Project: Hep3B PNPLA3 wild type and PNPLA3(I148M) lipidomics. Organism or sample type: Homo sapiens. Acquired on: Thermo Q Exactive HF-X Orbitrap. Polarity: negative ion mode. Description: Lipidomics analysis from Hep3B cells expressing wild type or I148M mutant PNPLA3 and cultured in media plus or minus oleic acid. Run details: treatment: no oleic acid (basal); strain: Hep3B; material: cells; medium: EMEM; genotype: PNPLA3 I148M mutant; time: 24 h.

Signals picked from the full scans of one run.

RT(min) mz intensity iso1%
15.51 743.634 3.5e4 -
15.53 890.639 1.6e5 54
15.53 1182.774 1.2e5 57
15.54 228.905 2.3e5 -
15.54 910.655 1.5e5 -
15.54 1401.884 7.4e4 74
15.54 242.994 5.3e4 -
15.56 655.563 1.5e5 45
15.56 592.567 1.1e5 31
15.56 752.551 7.1e4 42
15.56 730.576 6.0e4 54
15.57 628.544 1.9e5 43
15.57 1493.871 3.8e4 -
15.59 1425.883 1.5e5 92
15.59 300.975 4.8e4 -
15.59 1379.878 4.6e4 -
15.59 297.059 3.9e4 -
15.59 979.636 3.8e4 -
15.59 790.598 3.8e4 -
15.60 275.076 4.5e4 -
15.60 244.901 4.2e4 -
15.62 1192.794 2.6e5 70
15.62 212.910 1.5e5 -
15.62 300.096 1.4e5 -
15.62 866.629 1.0e5 -
15.62 206.942 4.4e4 -
15.64 1154.778 2.5e5 61
15.64 872.616 1.4e5 52
15.64 1052.693 1.3e5 59
15.64 827.599 8.1e4 71
15.64 588.898 3.6e4 -
15.65 1016.726 1.5e5 51
15.65 703.591 6.9e4 -
15.65 227.982 3.9e4 -
15.67 644.598 2.7e5 40
15.67 769.624 1.6e5 50
15.67 892.645 1.4e5 58
15.67 715.627 9.4e4 -
15.68 720.576 2.2e5 68
15.68 764.603 1.5e5 48
15.68 810.601 1.0e5 -
15.68 890.694 8.7e4 52
15.68 754.577 6.5e4 -
15.68 658.478 4.6e4 -
15.70 652.589 1.7e5 46
15.70 761.639 1.6e5 61
15.70 808.667 1.4e5 62
15.70 696.615 8.5e4 51
15.70 871.663 7.1e4 -
15.70 704.594 4.1e4 -
15.71 894.655 4.1e4 -
15.73 430.069 6.8e4 -
15.73 867.632 6.7e4 -
15.73 313.238 5.4e4 -
15.73 990.646 5.0e4 -
15.73 842.631 3.7e4 -
15.73 513.451 3.5e4 -
15.74 796.587 2.1e5 -
15.74 693.652 1.8e5 45
15.74 995.656 1.0e5 -
15.74 971.656 9.5e4 -
15.74 1191.594 7.1e4 -
15.74 1075.885 7.0e4 52
15.74 909.643 4.2e4 -
15.76 1129.625 1.2e5 61
15.76 778.638 1.0e5 -
15.76 847.646 9.1e4 66
15.76 1056.625 8.5e4 -
15.76 928.673 6.8e4 -
15.76 333.095 4.0e4 -
15.76 1259.582 3.9e4 -
15.76 215.092 3.8e4 -
15.76 851.392 3.5e4 -
15.76 1265.599 3.5e4 -
15.77 1061.637 2.3e5 66
15.77 1670.351 1.4e5 93
15.77 943.712 9.3e4 30
15.77 850.403 6.8e4 -
15.77 865.041 6.7e4 -
15.77 1039.644 6.3e4 -
15.77 1197.612 6.2e4 77
15.77 1124.612 5.9e4 -
15.77 826.637 4.1e4 -
15.77 1077.610 3.7e4 -
15.77 1107.630 3.7e4 -
15.77 866.061 3.6e4 -
15.77 243.160 3.5e4 -
15.79 941.638 9.3e4 -
15.79 909.690 6.8e4 -
15.79 1010.633 6.6e4 -
15.79 972.659 6.6e4 -
15.79 1738.337 5.3e4 103
15.79 302.829 3.5e4 -
15.80 994.653 3.0e5 -
15.80 987.634 2.2e5 61
15.80 1055.620 1.5e5 -
15.80 874.667 9.2e4 -
15.80 983.840 8.2e4 78
15.80 908.562 7.5e4 -
15.80 858.147 7.4e4 -
15.80 795.589 6.8e4 -
15.80 1051.827 6.1e4 76
15.80 1009.624 5.9e4 -
15.80 485.420 5.2e4 -
15.80 748.618 4.9e4 -
15.80 744.597 4.7e4 -
15.80 525.489 3.4e4 -
15.82 777.635 2.3e5 -
15.82 840.574 2.1e5 -
15.82 1103.732 9.0e4 61
15.82 498.153 5.0e4 -
15.82 474.286 4.9e4 -
15.82 926.614 3.9e4 -
15.82 482.336 3.8e4 -
15.83 1123.608 1.1e5 -
15.83 870.668 1.0e5 58
15.83 1120.775 7.6e4 76
15.83 867.591 7.6e4 -
15.83 857.223 5.9e4 -
15.83 681.614 4.7e4 -
15.83 914.591 4.2e4 -
15.83 803.562 3.9e4 -
15.84 1234.764 1.8e5 66
15.84 738.587 1.7e5 55
15.84 710.650 1.1e5 -
15.84 670.599 1.0e5 40
15.84 1467.853 7.7e4 68
15.84 875.671 5.8e4 -
15.84 214.424 4.0e4 -
15.86 681.579 1.9e5 38
15.86 654.560 1.8e5 48
15.86 792.613 1.5e5 -
15.86 691.568 1.4e5 49
15.86 214.418 1.1e5 -
15.86 1129.746 1.1e5 75
15.86 1477.877 1.1e5 101
15.86 1353.862 8.4e4 86
15.86 367.264 7.3e4 -
15.86 530.310 3.9e4 -
15.86 294.982 3.5e4 -
15.86 790.557 3.5e4 -
15.86 645.150 3.4e4 -
15.88 746.571 2.8e5 50
15.88 618.582 2.2e5 43
15.88 481.332 1.1e5 -
15.88 778.564 9.7e4 65
15.88 483.442 7.9e4 -
15.89 1198.804 2.3e5 65
15.89 782.652 2.3e5 58
15.89 818.629 1.6e5 57
15.89 1189.766 1.2e5 83
15.89 845.649 7.6e4 -
15.89 964.632 7.5e4 -
15.89 942.644 7.2e4 -
15.89 1176.801 6.2e4 -
15.89 329.233 4.0e4 -
15.90 1290.790 6.8e4 -
15.90 215.128 4.5e4 -
15.90 229.108 4.2e4 -
15.90 326.187 3.4e4 -
15.92 870.622 2.1e5 62
15.92 236.105 6.2e4 -
15.92 514.893 3.7e4 -
15.93 1163.751 6.6e4 -
15.97 743.634 4.4e4 -
15.97 643.458 3.4e4 -
15.98 841.578 9.8e4 -
15.98 915.630 6.4e4 -
15.98 780.592 5.0e4 -
15.98 983.615 4.5e4 -
15.98 826.634 4.3e4 -
15.98 917.695 4.0e4 -
16.00 884.693 1.2e5 33
16.00 647.466 6.5e4 -
16.00 1644.334 4.1e4 -
16.01 967.635 3.1e5 59
16.01 868.645 1.6e5 51
16.01 961.619 1.4e5 58
16.01 214.387 8.6e4 -
16.01 775.595 6.4e4 -
16.01 874.633 5.7e4 -
16.01 829.592 5.2e4 -
16.01 1097.592 5.2e4 88
16.01 810.602 5.1e4 -
16.01 823.628 4.6e4 -
16.02 862.645 1.8e5 26
16.02 1035.623 1.4e5 62
16.02 918.623 1.1e5 77
16.02 708.577 1.0e5 -
16.02 894.661 9.7e4 -
16.02 1103.610 8.3e4 -
16.02 1029.606 7.4e4 -
16.02 1171.597 5.4e4 60
16.02 783.615 5.3e4 -
16.02 1618.319 5.3e4 115
16.02 916.631 4.4e4 -
16.02 824.715 3.7e4 -
16.02 1233.567 3.6e4 -
16.02 840.618 3.6e4 -
16.02 822.638 3.4e4 -
